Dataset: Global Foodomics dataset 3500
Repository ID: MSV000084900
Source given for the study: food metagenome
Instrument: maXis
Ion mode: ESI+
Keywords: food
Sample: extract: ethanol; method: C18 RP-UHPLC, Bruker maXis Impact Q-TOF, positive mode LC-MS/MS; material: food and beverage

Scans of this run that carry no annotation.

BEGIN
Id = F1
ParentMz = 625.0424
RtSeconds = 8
"m/z","Intensity"
"393.9710","2"
"475.9930","2"
"477.9888","4"
"540.0065","11"
"558.0164","4"
"622.0291","100"
"623.0315","18"
END

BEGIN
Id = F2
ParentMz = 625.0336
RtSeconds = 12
"m/z","Intensity"
"393.9701","2"
"475.9931","2"
"477.9896","4"
"540.0059","10"
"558.0163","4"
"622.0285","100"
"623.0312","18"
END

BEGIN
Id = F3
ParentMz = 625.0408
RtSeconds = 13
"m/z","Intensity"
"393.9703","2"
"455.9872","2"
"475.9941","2"
"477.9896","4"
"540.0061","11"
"558.0163","4"
"622.0289","100"
"623.0316","18"
END

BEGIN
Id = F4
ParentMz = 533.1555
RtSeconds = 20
"m/z","Intensity"
"127.0383","12"
"182.0325","17"
"191.0394","82"
"200.0437","100"
"209.0496","55"
"261.0275","11"
"272.0653","26"
"279.0390","21"
"281.0700","90"
"321.0488","15"
"362.0948","30"
"381.0706","12"
"399.0817","17"
"441.0925","14"
END

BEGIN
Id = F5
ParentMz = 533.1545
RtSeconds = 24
"m/z","Intensity"
"127.0384","14"
"145.0486","12"
"182.0326","14"
"191.0389","64"
"200.0444","100"
"209.0486","39"
"219.0166","13"
"272.0657","34"
"279.0381","28"
"281.0704","100"
"321.0490","11"
"362.0955","24"
"399.0830","19"
"441.0937","13"
END

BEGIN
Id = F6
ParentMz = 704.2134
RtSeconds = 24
"m/z","Intensity"
"127.0393","3"
"145.0496","5"
"163.0597","4"
"185.0413","4"
"191.0388","4"
"200.0437","8"
"203.0526","7"
"209.0499","3"
"272.0641","8"
"281.0706","33"
"362.0977","33"
"363.1002","3"
"365.1053","100"
"366.1090","10"
END

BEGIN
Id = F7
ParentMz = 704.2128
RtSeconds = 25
"m/z","Intensity"
"145.0493","7"
"163.0605","6"
"185.0414","5"
"191.0379","7"
"200.0446","11"
"203.0523","8"
"209.0481","6"
"272.0652","13"
"281.0704","47"
"362.0970","47"
"363.0989","4"
"365.1050","100"
"366.1096","9"
"441.0897","4"
END

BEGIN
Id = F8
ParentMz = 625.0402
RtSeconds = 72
"m/z","Intensity"
"393.9708","2"
"455.9875","2"
"475.9928","2"
"477.9891","4"
"540.0064","10"
"558.0167","4"
"622.0292","100"
"623.0317","18"
END

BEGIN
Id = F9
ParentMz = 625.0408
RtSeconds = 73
"m/z","Intensity"
"393.9713","3"
"455.9880","2"
"475.9944","3"
"477.9895","4"
"540.0065","11"
"558.0176","4"
"622.0294","100"
"623.0322","18"
END

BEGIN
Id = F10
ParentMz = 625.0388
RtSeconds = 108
"m/z","Intensity"
"475.9939","2"
"477.9890","4"
"540.0063","10"
"558.0162","3"
"622.0289","100"
"623.0322","18"
END

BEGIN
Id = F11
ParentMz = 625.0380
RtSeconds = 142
"m/z","Intensity"
"475.9929","2"
"477.9902","4"
"540.0060","10"
"558.0173","4"
"622.0290","100"
"623.0317","17"
END

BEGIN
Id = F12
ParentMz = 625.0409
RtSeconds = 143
"m/z","Intensity"
"475.9938","2"
"477.9899","4"
"540.0058","10"
"558.0170","3"
"622.0292","100"
"623.0320","18"
END

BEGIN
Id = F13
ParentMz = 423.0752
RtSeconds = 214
"m/z","Intensity"
"105.0336","26"
"160.9936","14"
"179.0024","39"
"197.0128","58"
"198.0156","5"
"215.0228","100"
"216.0248","5"
"226.0031","7"
"233.0320","10"
"244.0183","8"
"273.0174","4"
"301.0397","5"
"319.0478","25"
"320.0518","7"
END

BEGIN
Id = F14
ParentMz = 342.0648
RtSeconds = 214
"m/z","Intensity"
"105.0343","100"
"106.0350","8"
"150.9847","34"
"160.9889","20"
"168.9941","21"
"179.0016","32"
"180.0028","9"
"192.0125","15"
"194.9761","11"
"197.0121","54"
"198.0145","9"
"212.9823","13"
"215.0213","96"
"236.0009","23"
END

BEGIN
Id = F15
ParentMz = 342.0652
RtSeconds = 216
"m/z","Intensity"
"105.0345","100"
"150.9835","39"
"160.9926","6"
"168.9961","10"
"179.0016","28"
"192.0101","15"
"194.0117","6"
"197.0120","52"
"212.9839","15"
"215.0215","59"
"216.0255","9"
"233.0344","8"
"235.9971","21"
"317.0120","8"
END

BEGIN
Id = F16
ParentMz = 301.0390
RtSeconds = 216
"m/z","Intensity"
"105.0331","18"
"160.9912","15"
"178.9710","5"
"179.0035","47"
"180.0078","5"
"196.9720","4"
"197.0116","82"
"215.0224","100"
"216.0253","5"
"233.0334","6"
END

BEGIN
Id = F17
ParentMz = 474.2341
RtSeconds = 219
"m/z","Intensity"
"115.0397","4"
"123.1190","11"
"159.0683","7"
"202.1062","4"
"203.0540","10"
"216.1229","9"
"260.1131","100"
"261.1173","15"
"286.1320","9"
"474.2336","24"
END

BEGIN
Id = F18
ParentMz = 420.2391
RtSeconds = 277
"m/z","Intensity"
"105.0346","19"
"123.1172","27"
"145.0654","4"
"149.0242","22"
"149.0591","93"
"150.0642","11"
"166.0848","8"
"173.0582","10"
"205.0845","5"
"206.1175","100"
"207.1214","20"
"217.0871","9"
"232.1315","7"
"420.2375","17"
END

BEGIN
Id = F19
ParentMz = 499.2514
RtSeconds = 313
"m/z","Intensity"
"213.1096","4"
"285.1278","1"
"345.1524","21"
"346.1556","4"
"367.2068","3"
"499.2515","100"
END

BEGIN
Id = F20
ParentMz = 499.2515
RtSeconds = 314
"m/z","Intensity"
"195.0990","2"
"213.1131","3"
"285.1291","3"
"345.1500","29"
"346.1552","4"
"499.2526","100"
END

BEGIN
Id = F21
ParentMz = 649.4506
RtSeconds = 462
"m/z","Intensity"
"649.3654","4"
"649.4493","100"
END

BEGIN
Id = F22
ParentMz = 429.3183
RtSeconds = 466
"m/z","Intensity"
"109.1006","2"
"165.0903","22"
"205.1223","3"
"429.3191","100"
END

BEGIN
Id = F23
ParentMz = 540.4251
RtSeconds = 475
"m/z","Intensity"
"102.0924","14"
"123.1176","16"
"283.2618","30"
"284.2649","4"
"340.3221","100"
"341.3231","27"
"365.0996","3"
"366.3390","11"
"540.4260","30"
END

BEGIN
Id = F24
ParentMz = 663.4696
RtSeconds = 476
"m/z","Intensity"
"365.1068","8"
"622.0238","3"
"663.4656","100"
END

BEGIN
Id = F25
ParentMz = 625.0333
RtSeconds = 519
"m/z","Intensity"
"475.9936","2"
"477.9894","4"
"540.0058","10"
"558.0169","4"
"622.0292","100"
"623.0322","18"
END

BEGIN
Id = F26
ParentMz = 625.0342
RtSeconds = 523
"m/z","Intensity"
"475.9932","2"
"477.9895","4"
"540.0064","10"
"558.0169","3"
"622.0292","100"
"623.0320","17"
END

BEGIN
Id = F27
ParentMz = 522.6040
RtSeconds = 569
"m/z","Intensity"
"165.0894","100"
"191.1381","58"
"365.0904","34"
END

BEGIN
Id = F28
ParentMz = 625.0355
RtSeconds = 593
"m/z","Intensity"
"475.9930","2"
"477.9893","4"
"540.0065","10"
"558.0172","4"
"622.0294","100"
"623.0322","18"
END

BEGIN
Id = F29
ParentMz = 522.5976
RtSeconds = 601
"m/z","Intensity"
"165.0917","8"
"191.1395","5"
"203.0524","7"
"381.3301","3"
"522.6013","100"
END

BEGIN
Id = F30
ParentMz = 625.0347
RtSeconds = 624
"m/z","Intensity"
"475.9936","2"
"477.9893","4"
"540.0062","10"
"558.0159","4"
"622.0291","100"
"623.0316","18"
END

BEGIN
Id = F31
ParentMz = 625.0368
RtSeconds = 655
"m/z","Intensity"
"475.9936","2"
"477.9885","4"
"540.0059","11"
"558.0162","3"
"622.0289","100"
"623.0316","18"
END

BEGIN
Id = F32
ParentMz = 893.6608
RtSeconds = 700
"m/z","Intensity"
"133.0872","9"
"195.1226","6"
"245.2226","11"
"263.2366","20"
"307.2629","100"
"308.2642","25"
"309.2776","7"
"613.3387","10"
"614.3406","7"
"619.3482","7"
"641.3539","7"
"641.8609","7"
"657.3590","9"
"893.6671","58"
END

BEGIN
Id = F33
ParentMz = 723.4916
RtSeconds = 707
"m/z","Intensity"
"439.2040","4"
"495.2669","35"
"496.2683","10"
"551.3274","44"
"552.3313","14"
"553.3372","4"
"607.3908","45"
"608.3943","18"
"663.4543","40"
"664.4570","19"
"665.4590","4"
"685.4363","100"
"686.4395","30"
"687.4441","4"
END

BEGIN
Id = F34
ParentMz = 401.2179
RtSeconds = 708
"m/z","Intensity"
"133.9724","10"
"147.1155","13"
"191.1456","12"
"248.0678","18"
"250.0677","7"
"264.1029","21"
"271.1084","10"
"325.1477","7"
"344.6603","16"
"352.6788","100"
"353.1777","35"
"353.6779","33"
"354.1717","16"
"354.6795","8"
END

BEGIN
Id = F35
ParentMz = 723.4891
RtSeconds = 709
"m/z","Intensity"
"439.2037","6"
"495.2652","33"
"496.2685","12"
"497.2676","3"
"551.3289","43"
"552.3310","16"
"607.3928","45"
"608.3946","20"
"609.4006","4"
"663.4554","33"
"664.4590","14"
"685.4344","100"
"686.4390","27"
"687.4465","6"
END

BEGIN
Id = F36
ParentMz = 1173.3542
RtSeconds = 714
"m/z","Intensity"
"245.2278","9"
"263.2367","26"
"281.2498","6"
"307.2617","67"
"308.2718","9"
"309.2765","5"
"325.2705","5"
"570.3641","14"
"833.4834","9"
"834.4802","5"
"1139.7253","9"
"1140.7223","5"
"1171.8137","7"
"1173.3563","100"
END

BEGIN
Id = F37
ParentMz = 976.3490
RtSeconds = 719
"m/z","Intensity"
"133.0843","9"
"245.2289","8"
"263.2361","22"
"307.2626","100"
"308.2616","25"
"729.4080","9"
"882.5355","10"
"883.5381","12"
"972.7184","20"
"973.2122","21"
"973.7171","16"
"974.2225","18"
"974.7365","39"
"976.3459","47"
END

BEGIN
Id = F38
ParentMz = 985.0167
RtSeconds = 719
"m/z","Intensity"
"95.0849","8"
"133.0827","20"
"175.1497","7"
"245.2260","9"
"263.2371","16"
"307.2637","100"
"308.2686","18"
"309.2744","10"
"751.4138","8"
"882.5314","10"
"883.0384","8"
"884.0344","6"
"904.5483","10"
"985.0157","57"
END

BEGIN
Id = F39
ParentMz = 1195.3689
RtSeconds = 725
"m/z","Intensity"
"133.0820","6"
"245.2221","9"
"263.2370","23"
"264.2401","6"
"281.2491","7"
"307.2622","54"
"308.2689","9"
"309.2690","4"
"325.2729","6"
"592.3849","8"
"877.4957","13"
"878.5062","5"
"1184.7448","5"
"1195.3713","100"
END

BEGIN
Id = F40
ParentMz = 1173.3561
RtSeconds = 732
"m/z","Intensity"
"133.0885","4"
"245.2267","10"
"263.2368","18"
"264.2437","6"
"307.2625","47"
"308.2663","9"
"325.2714","5"
"570.3672","5"
"833.4731","13"
"834.4734","5"
"1139.7166","6"
"1140.7177","5"
"1171.8125","4"
"1173.3579","100"
END

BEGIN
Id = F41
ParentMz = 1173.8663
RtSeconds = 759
"m/z","Intensity"
"188.1075","5"
"245.2289","10"
"263.2362","28"
"264.2388","8"
"307.2634","51"
"308.2677","13"
"325.2676","5"
"570.3715","10"
"570.8700","7"
"833.4707","13"
"1139.7378","7"
"1171.8130","10"
"1172.1533","14"
"1173.8568","100"
END

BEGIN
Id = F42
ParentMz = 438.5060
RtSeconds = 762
"m/z","Intensity"
"438.4181","5"
"438.5013","100"
END

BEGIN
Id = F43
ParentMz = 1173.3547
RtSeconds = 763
"m/z","Intensity"
"177.1099","4"
"245.2223","7"
"263.2375","21"
"264.2372","5"
"281.2514","6"
"307.2638","39"
"308.2663","15"
"570.3594","9"
"833.4706","12"
"834.4812","5"
"1139.7231","5"
"1140.7186","4"
"1171.8279","8"
"1173.3600","100"
END

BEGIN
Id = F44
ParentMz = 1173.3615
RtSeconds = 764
"m/z","Intensity"
"151.0992","3"
"179.1464","3"
"245.2226","5"
"263.2374","19"
"264.2407","6"
"281.2495","3"
"307.2618","46"
"308.2684","9"
"833.4666","11"
"834.4802","3"
"1139.7249","5"
"1140.7037","3"
"1171.8168","5"
"1173.3560","100"
END

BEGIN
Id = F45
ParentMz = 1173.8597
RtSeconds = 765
"m/z","Intensity"
"245.2274","13"
"263.2370","24"
"307.2619","51"
"308.2654","18"
"325.2773","5"
"570.3627","8"
"570.8733","8"
"833.4689","11"
"834.4795","9"
"1139.7289","6"
"1140.7499","5"
"1171.8185","7"
"1172.1454","9"
"1173.8585","100"
END

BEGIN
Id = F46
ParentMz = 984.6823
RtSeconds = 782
"m/z","Intensity"
"133.0855","9"
"245.2263","12"
"263.2330","20"
"307.2642","100"
"308.2654","17"
"309.2745","8"
"751.4222","7"
"882.5282","10"
"883.0399","8"
"883.5401","8"
"904.5420","11"
"905.0504","9"
"905.5490","7"
"984.6771","40"
END

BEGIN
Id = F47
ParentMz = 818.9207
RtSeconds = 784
"m/z","Intensity"
"133.0893","15"
"245.2256","11"
"263.2369","29"
"307.2625","100"
"308.2709","25"
"494.2658","14"
"515.3154","11"
"531.7888","11"
"537.3221","10"
"701.3949","28"
"745.4282","12"
"746.4201","11"
"789.4417","11"
"818.9196","81"
END

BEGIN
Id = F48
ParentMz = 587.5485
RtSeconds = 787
"m/z","Intensity"
"365.1069","7"
"558.0186","12"
"585.3815","4"
"585.4220","4"
"587.5451","100"
END

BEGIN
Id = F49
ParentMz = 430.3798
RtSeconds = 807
"m/z","Intensity"
"136.0891","4"
"137.0931","4"
"163.1096","2"
"164.0834","26"
"165.0909","100"
"166.0959","9"
"177.0940","3"
"191.1038","2"
"203.1082","2"
"205.1206","6"
"430.3808","17"
END

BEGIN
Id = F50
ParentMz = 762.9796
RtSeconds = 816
"m/z","Intensity"
"540.0087","11"
"544.0235","6"
"602.0168","26"
"622.0273","9"
"675.9634","7"
"677.9702","45"
"678.9700","6"
"693.9725","13"
"695.9742","74"
"696.9763","16"
"721.9556","21"
"722.9536","7"
"739.9643","100"
"740.9685","10"
END

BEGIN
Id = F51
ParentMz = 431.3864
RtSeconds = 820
"m/z","Intensity"
"136.0849","3"
"137.0957","3"
"164.0854","11"
"165.0902","100"
"166.0939","18"
"205.1187","4"
"431.3800","4"
END

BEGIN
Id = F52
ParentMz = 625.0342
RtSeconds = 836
"m/z","Intensity"
"475.9933","2"
"477.9894","4"
"540.0062","10"
"558.0161","3"
"622.0292","100"
"623.0319","17"
END
